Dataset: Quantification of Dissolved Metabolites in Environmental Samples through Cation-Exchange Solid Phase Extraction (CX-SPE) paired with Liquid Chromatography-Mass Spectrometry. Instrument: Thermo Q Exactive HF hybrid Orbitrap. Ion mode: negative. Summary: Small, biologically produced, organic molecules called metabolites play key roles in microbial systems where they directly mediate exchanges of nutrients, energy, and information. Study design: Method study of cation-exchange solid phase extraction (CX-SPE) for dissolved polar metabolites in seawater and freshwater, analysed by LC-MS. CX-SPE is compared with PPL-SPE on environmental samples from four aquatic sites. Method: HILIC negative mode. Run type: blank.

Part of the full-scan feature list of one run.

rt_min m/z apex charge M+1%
16.23 125.899 5.2e4 - -
16.25 109.941 8.4e4 - -
16.25 227.109 4.4e4 - -
16.28 117.018 3.5e5 - -
16.28 110.939 9.0e4 - -
16.30 134.894 1.9e5 - -
16.30 94.040 5.1e4 - -
16.31 272.884 1.3e5 - -
16.31 161.009 1.0e5 - -
16.31 157.011 5.1e4 - -
16.33 90.009 3.3e5 - -
16.33 146.072 1.8e5 - -
16.33 146.035 1.8e5 - -
16.33 195.906 1.5e5 - -
16.33 174.067 1.1e5 - -
16.33 191.057 9.5e4 - -
16.33 158.035 8.8e4 - -
16.33 117.045 7.7e4 - -
16.33 143.036 7.5e4 - -
16.33 229.084 7.3e4 - -
16.33 155.036 6.6e4 - -
16.33 255.101 6.4e4 - -
16.33 242.105 6.0e4 - -
16.33 227.105 5.6e4 - -
16.33 226.074 5.6e4 - -
16.33 172.051 5.4e4 - -
16.33 182.047 5.1e4 - -
16.33 170.047 5.0e4 - -
16.33 132.039 5.0e4 - -
16.33 199.074 4.9e4 - -
16.33 220.084 4.5e4 - -
16.33 224.094 4.4e4 - -
16.33 240.089 4.1e4 - -
16.35 192.911 6.5e4 - -
16.37 136.891 7.0e4 - -
16.38 127.050 8.3e4 - -
16.40 96.976 3.3e5 - -
16.43 61.017 5.5e4 - -
16.45 61.116 1.7e5 - -
16.45 179.057 7.8e4 - -
16.45 61.036 5.3e4 - -
16.46 61.027 6.0e4 - -
16.48 212.133 6.0e4 - -
16.53 61.996 2.7e5 - -
16.60 96.976 3.4e5 - -
16.60 181.976 8.6e4 - -
16.60 61.998 6.5e4 - -
16.60 123.019 5.7e4 - -
16.61 192.077 4.2e4 - -
16.68 125.899 5.3e4 - -
16.69 136.942 1.4e5 - -
16.71 61.017 6.2e4 - -
16.79 96.976 3.2e5 - -
16.81 61.116 1.5e5 - -
16.86 210.060 1.7e5 - -
16.86 131.993 1.0e5 - -
16.86 212.133 6.6e4 - -
16.88 124.040 4.6e4 - -
16.89 215.094 5.1e4 - -
16.91 134.071 9.4e4 - -
16.91 99.055 6.0e4 - -
16.92 61.001 3.1e5 - -
16.92 61.027 7.2e4 - -
16.92 212.018 6.8e4 - -
16.97 213.966 6.5e4 - -
16.97 61.036 4.5e4 - -
16.97 61.009 4.2e4 - -
17.02 141.000 1.4e5 - -
17.04 320.896 8.9e4 - -
17.06 191.019 2.5e5 - -
17.06 298.914 6.3e4 - -
17.06 283.629 6.1e4 - -
17.07 138.987 4.7e4 - -
17.12 66.009 3.2e5 - -
17.12 98.024 2.8e5 - -
17.12 133.040 1.4e5 - -
17.14 124.051 2.8e5 - -
17.14 121.040 2.3e5 - -
17.14 69.008 1.1e5 - -
17.14 140.046 1.1e5 - -
17.14 94.004 8.5e4 - -
17.14 227.111 4.7e4 - -
17.14 158.016 4.6e4 - -
17.17 219.088 6.2e4 - -
17.17 178.073 4.4e4 - -
17.20 61.036 5.6e4 - -
17.20 227.109 4.2e4 - -
17.22 136.891 1.3e5 - -
17.22 118.926 9.8e4 - -
17.22 192.911 7.2e4 - -
17.22 258.922 6.6e4 - -
17.22 135.894 4.5e4 - -
17.24 117.928 3.6e5 1 7
17.24 134.894 3.4e5 - -
17.24 195.906 2.1e5 1 11
17.24 99.925 1.7e5 - -
17.24 114.933 1.4e5 - -
17.24 272.884 1.4e5 - -
17.24 61.116 1.3e5 - -
17.24 220.936 6.2e4 - -
17.24 138.910 4.5e4 - -
17.25 196.903 6.5e4 - -
17.25 178.903 6.0e4 - -
17.30 184.984 9.0e4 - -
17.32 61.027 5.0e4 - -
17.33 141.000 1.3e5 - -
17.37 198.954 1.1e5 - -
17.37 217.976 4.7e4 - -
17.38 61.116 1.9e5 - -
17.38 61.027 5.7e4 - -
17.40 143.915 9.9e4 - -
17.45 360.889 6.3e4 - -
17.47 61.116 1.7e5 - -
17.48 227.111 4.7e4 - -
17.52 209.009 1.2e5 - -
17.55 114.935 9.2e4 - -
17.58 122.035 3.4e5 - -
17.58 82.960 4.5e4 - -
17.63 61.996 2.7e5 - -
17.63 212.132 7.0e4 - -
17.63 125.899 5.6e4 - -
17.63 350.870 4.2e4 - -
17.66 100.039 1.2e5 - -
17.66 115.003 4.8e4 - -
17.71 126.019 4.5e4 - -
17.73 96.976 3.5e5 - -
17.73 61.003 1.4e5 - -
17.73 61.005 6.8e4 - -
17.73 111.008 4.8e4 - -
17.78 138.066 2.1e5 - -
17.79 61.116 1.6e5 - -
17.81 61.017 7.1e4 - -
17.81 157.011 4.7e4 - -
17.81 119.043 4.2e4 - -
17.88 61.027 7.4e4 - -
17.88 212.018 5.9e4 - -
17.88 168.041 5.3e4 - -
17.89 61.008 4.4e4 - -
17.96 114.935 7.7e4 - -
17.97 141.000 1.4e5 - -
17.97 115.050 5.8e4 - -
18.01 212.019 6.0e4 - -
18.04 61.027 4.8e4 - -
18.11 92.032 6.9e4 - -
18.12 61.027 5.9e4 - -
18.14 141.000 1.3e5 - -
18.20 61.997 2.5e5 - -
18.20 85.028 9.7e4 - -
18.20 114.935 8.7e4 - -
18.20 61.017 8.5e4 - -
18.22 143.107 1.5e5 - -
18.22 108.039 1.0e5 - -
18.22 227.105 6.3e4 - -
18.24 98.024 3.5e5 - -
18.24 121.040 3.3e5 - -
18.24 94.004 1.4e5 - -
18.24 108.056 1.4e5 - -
18.24 137.046 8.5e4 - -
18.24 117.045 6.9e4 - -
18.24 192.077 4.6e4 - -
18.24 188.094 4.4e4 - -
18.29 114.935 6.9e4 - -
18.32 242.105 4.6e4 - -
18.34 152.082 4.6e4 - -
18.34 257.116 4.3e4 - -
18.37 88.987 1.3e5 - -
18.37 126.019 4.2e4 - -
18.40 114.935 7.6e4 - -
18.40 212.018 6.7e4 - -
18.40 61.036 5.5e4 - -
18.40 272.019 5.3e4 - -
18.42 96.976 3.3e5 - -
18.42 141.000 1.4e5 - -
18.45 61.997 2.6e5 - -
18.45 82.960 4.1e4 - -
18.47 196.976 1.3e5 - -
18.48 125.899 7.7e4 - -
18.48 61.027 6.1e4 - -
18.50 227.102 4.4e4 - -
18.50 267.101 4.3e4 - -
18.55 61.003 5.4e4 - -
18.56 85.040 1.0e5 - -
18.58 293.176 6.9e4 - -
18.60 61.001 3.5e5 - -
18.60 227.105 5.6e4 - -
18.60 230.069 4.9e4 - -
18.61 224.094 5.0e4 - -
18.61 244.084 4.9e4 - -
18.63 136.014 4.5e4 - -
18.65 61.116 1.6e5 - -
18.66 96.976 3.5e5 - -
18.66 61.997 2.6e5 - -
18.66 257.968 4.2e4 - -
18.71 114.935 7.6e4 - -
18.76 212.019 5.7e4 - -
18.78 92.049 1.6e5 - -
18.81 61.017 7.6e4 - -
18.83 212.133 5.8e4 - -
18.84 103.014 4.1e4 - -
18.86 96.976 3.3e5 - -
18.88 157.011 5.8e4 - -
18.91 61.002 2.3e5 - -
18.91 114.935 6.5e4 - -
18.94 61.027 6.3e4 - -
18.97 225.999 6.5e4 - -
18.97 225.004 4.4e4 - -
19.01 212.130 5.8e4 - -
19.01 129.045 4.3e4 - -
19.02 113.035 1.8e5 - -
19.02 135.056 1.7e5 - -
19.02 108.056 1.6e5 - -
19.02 160.062 1.2e5 - -
19.02 104.024 1.1e5 - -
19.02 117.020 1.0e5 - -
19.02 211.074 7.0e4 - -
19.02 148.062 6.1e4 - -
19.02 132.039 6.1e4 - -
19.02 180.041 5.4e4 - -
19.02 257.116 4.7e4 - -
19.02 136.014 4.5e4 - -
19.02 118.004 4.2e4 - -
19.04 94.004 1.5e5 - -
19.04 114.935 7.3e4 - -
19.04 61.036 4.8e4 - -
19.06 85.040 1.0e5 - -
19.06 234.100 4.6e4 - -
19.06 137.071 4.3e4 - -
19.07 126.019 5.0e4 - -
19.07 227.097 4.2e4 - -
19.11 84.044 6.2e4 - -
19.17 117.020 8.2e4 - -
19.17 205.997 6.6e4 - -
19.19 96.056 1.9e5 - -
19.19 230.068 6.3e4 - -
19.19 251.106 4.6e4 - -
19.20 215.010 4.5e4 - -
19.22 114.935 8.2e4 - -
19.25 96.976 3.0e5 - -
19.27 370.864 7.8e4 - -
19.27 227.093 5.8e4 - -
19.27 125.899 5.1e4 - -
19.29 61.027 6.8e4 - -
19.30 114.935 7.7e4 - -
19.30 212.132 6.4e4 - -
19.32 119.043 4.4e4 - -
19.33 61.996 2.6e5 - -
19.33 90.970 1.6e5 - -
19.33 286.891 4.3e4 - -
19.33 339.200 4.1e4 - -
19.35 227.105 4.9e4 - -
19.37 91.021 1.2e5 - -
19.38 61.002 1.3e5 - -
19.42 61.996 2.5e5 - -
19.42 61.027 5.2e4 - -
19.47 61.004 5.7e4 - -
19.47 181.051 4.3e4 - -
19.50 61.001 2.7e5 - -
19.57 158.055 5.1e4 - -
19.60 244.976 5.2e4 - -
19.61 114.935 7.6e4 - -
19.61 190.955 4.4e4 - -
19.63 141.000 1.5e5 - -
19.63 173.957 1.1e5 - -
19.63 141.066 6.7e4 - -
19.63 109.003 5.1e4 - -
19.65 100.039 1.5e5 - -
19.65 204.913 8.3e4 - -
19.65 174.954 7.9e4 - -
19.66 153.066 4.3e4 - -
19.68 232.925 9.0e4 - -
19.68 212.018 6.4e4 - -
19.71 61.027 6.5e4 - -
19.71 312.012 6.2e4 - -
19.78 61.004 8.5e4 - -
19.78 114.935 8.0e4 - -
19.79 61.001 1.8e5 - -
19.83 66.017 5.2e4 - -
19.83 182.489 5.0e4 - -
19.83 170.027 4.7e4 - -
19.83 506.833 4.4e4 - -
19.84 61.996 2.8e5 - -
19.84 227.087 5.1e4 - -
19.86 212.133 7.0e4 - -
19.88 198.078 2.0e5 - -
19.88 200.094 1.1e5 - -
19.88 244.906 9.8e4 - -
19.88 195.052 6.7e4 - -
19.88 246.100 5.3e4 - -
19.88 171.102 4.4e4 - -
19.89 138.030 1.5e5 - -
19.89 230.105 6.8e4 - -
19.92 96.976 3.5e5 - -
19.92 201.089 4.6e4 - -
19.92 157.086 4.4e4 - -
19.92 124.001 4.2e4 - -
19.94 204.089 9.7e4 - -
19.99 115.076 1.8e5 - -
20.01 101.023 1.3e5 - -
20.01 225.089 1.0e5 - -
20.01 114.935 7.8e4 - -
20.01 226.074 7.6e4 - -
20.01 149.083 5.2e4 - -
20.01 160.070 5.0e4 - -
20.02 73.028 1.3e5 - -
20.02 117.020 1.3e5 - -
20.02 135.030 1.2e5 - -
20.02 165.041 8.0e4 - -
20.02 232.084 7.7e4 - -
20.04 96.976 3.1e5 - -
20.04 131.043 6.3e4 - -
20.04 84.044 4.8e4 - -
20.04 96.044 4.8e4 - -
20.04 167.046 4.7e4 - -
20.04 256.086 4.5e4 - -
20.04 85.003 4.4e4 - -
20.09 61.001 2.3e5 - -
20.09 212.016 5.6e4 - -
20.09 187.098 4.4e4 - -
20.10 125.899 6.1e4 - -
20.12 61.116 1.6e5 - -
20.12 212.878 4.9e4 - -
20.14 151.062 1.2e5 - -
20.14 112.051 5.7e4 - -
20.15 212.131 5.8e4 - -
20.15 61.027 5.7e4 - -
20.19 61.017 8.7e4 - -
20.20 246.898 4.3e4 - -
20.22 96.976 3.2e5 - -
20.22 118.951 4.8e4 - -
20.24 114.935 7.7e4 - -
20.28 61.002 2.5e5 - -
20.30 227.080 5.0e4 - -
20.37 61.116 1.5e5 - -
20.45 188.939 3.3e5 - -
20.47 139.006 8.7e4 - -
20.48 146.965 7.8e4 - -
20.50 97.040 3.2e5 - -
20.50 93.028 5.6e4 - -
20.52 203.093 1.1e5 - -
20.52 162.030 8.5e4 - -
20.52 182.057 6.9e4 - -
20.52 122.024 5.2e4 - -
20.52 176.065 4.5e4 - -
20.53 101.060 2.5e5 - -
20.53 61.116 1.6e5 - -
20.53 129.091 9.4e4 - -
20.53 114.935 7.9e4 - -
20.53 219.089 7.5e4 - -
20.53 61.027 5.1e4 - -
20.53 231.089 4.1e4 - -
20.57 61.996 2.6e5 - -
20.57 144.056 2.2e5 - -
20.57 212.133 5.7e4 - -
20.57 416.843 5.4e4 - -
20.58 135.030 1.5e5 - -
20.58 162.078 8.2e4 - -
20.58 61.010 4.5e4 - -
20.58 194.057 4.3e4 - -
20.60 133.040 2.2e5 - -
20.60 174.078 8.8e4 - -
20.60 255.100 7.1e4 - -
20.60 79.956 4.4e4 - -
20.62 108.039 1.3e5 - -
20.62 95.060 6.7e4 - -
20.62 156.041 6.4e4 - -
20.62 61.027 5.6e4 - -
20.62 145.040 4.5e4 - -
20.65 61.004 5.5e4 - -
20.67 133.059 1.2e5 - -
20.67 117.020 1.1e5 - -
20.67 122.054 4.6e4 - -
20.68 61.001 2.7e5 - -
20.68 173.083 1.7e5 - -
20.68 174.067 1.4e5 - -
20.68 159.031 1.0e5 - -
20.68 196.063 9.6e4 - -
20.68 142.040 9.6e4 - -
20.68 176.057 8.8e4 - -
20.68 169.051 8.8e4 - -
20.68 215.094 7.1e4 - -
20.68 155.036 7.1e4 - -
20.68 135.038 6.0e4 - -
20.68 217.084 5.6e4 - -
20.68 506.833 4.9e4 - -
20.68 186.067 4.6e4 - -
20.70 88.003 8.4e4 - -
20.70 226.074 7.3e4 - -
20.70 182.047 5.5e4 - -
20.76 207.089 8.0e4 - -
20.76 170.046 5.2e4 - -
20.76 103.029 4.7e4 - -
20.76 163.070 4.4e4 - -
20.76 223.073 4.2e4 - -
20.78 111.055 3.1e5 - -
20.78 179.057 1.6e5 - -
20.78 108.056 1.5e5 - -
20.78 165.078 1.2e5 - -
20.78 112.039 1.1e5 - -
20.78 137.046 1.1e5 - -
20.78 129.055 8.3e4 - -
